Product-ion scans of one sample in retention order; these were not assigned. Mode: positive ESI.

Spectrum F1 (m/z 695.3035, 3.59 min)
intermediate (5-30%)	481.233 226.155
dominant (above 30% of base peak)	480.736 480.234 413.127 315.202 298.102 270.109 244.164 187.070 169.060 129.102 110.073 102.055

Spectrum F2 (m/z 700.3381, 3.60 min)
intermediate (5-30%)	697.331 428.710 360.206 284.124 268.164 245.076 229.118 202.121 197.126 136.075
dominant (above 30% of base peak)	431.176 359.202 187.107 159.112

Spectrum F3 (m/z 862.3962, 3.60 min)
intermediate (5-30%)	677.297 659.291 648.300 564.219 545.207 500.234 487.212 414.164 300.191 187.107
dominant (above 30% of base peak)	862.398 676.295 658.283 563.210

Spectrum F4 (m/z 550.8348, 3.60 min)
dominant (above 30% of base peak)	243.133 217.081 212.102 201.123 159.092 157.133 157.098 155.082 147.111 136.076 129.102 127.086 120.080 110.072

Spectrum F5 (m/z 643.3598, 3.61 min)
dominant (above 30% of base peak)	402.230 401.240 298.212 243.141 227.174 200.136 199.180 191.116 187.106 169.096 159.108 129.102 120.080 110.071

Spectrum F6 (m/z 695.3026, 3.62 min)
intermediate (5-30%)	431.142 413.132 315.204 270.107 245.078 199.070 110.072 102.055
dominant (above 30% of base peak)	480.739 480.235 298.105 244.164 187.070 169.062

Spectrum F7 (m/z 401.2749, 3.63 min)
intermediate (5-30%)	239.121 217.152 215.139 197.129 185.164 175.117 171.112 155.081 147.111 136.077 110.072
dominant (above 30% of base peak)	185.128 157.134 120.080

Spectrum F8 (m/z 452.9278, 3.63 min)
intermediate (5-30%)	430.168 199.178 130.087 110.071
dominant (above 30% of base peak)	248.160 244.090 216.099 215.138 175.117 159.092 155.115 147.113 129.102 120.081

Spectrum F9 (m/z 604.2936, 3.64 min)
intermediate (5-30%)	582.234 438.183 284.198 250.121 215.137 201.122 186.129 185.165 173.127 147.112 129.103 110.072
dominant (above 30% of base peak)	185.128 157.133

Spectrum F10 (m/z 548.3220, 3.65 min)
intermediate (5-30%)	341.180 313.187 211.142 147.113 136.077 129.102
dominant (above 30% of base peak)	358.206 325.188 244.165 231.097 227.175 203.101 199.180 183.148

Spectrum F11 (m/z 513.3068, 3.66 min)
dominant (above 30% of base peak)	428.261 411.237 302.169 228.137 215.136 197.128 183.147 183.111 175.119 171.112 136.075 129.103 120.080 110.072

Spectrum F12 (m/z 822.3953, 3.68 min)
intermediate (5-30%)	819.419 717.356 699.343 494.217 398.200 363.163 302.148 253.118 205.097 185.093 155.081
dominant (above 30% of base peak)	822.395 408.195 407.192

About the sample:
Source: Mus musculus
MS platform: maXis
Preparation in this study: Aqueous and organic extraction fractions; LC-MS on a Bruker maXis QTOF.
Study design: Control mouse dataset with aqueous (A) and organic (B) extraction fractions of numbered samples, plus chow, stool, control and QC samples. Runs are triplicate injections of each sample.
Extract: aqueous
Data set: Mouse dataset
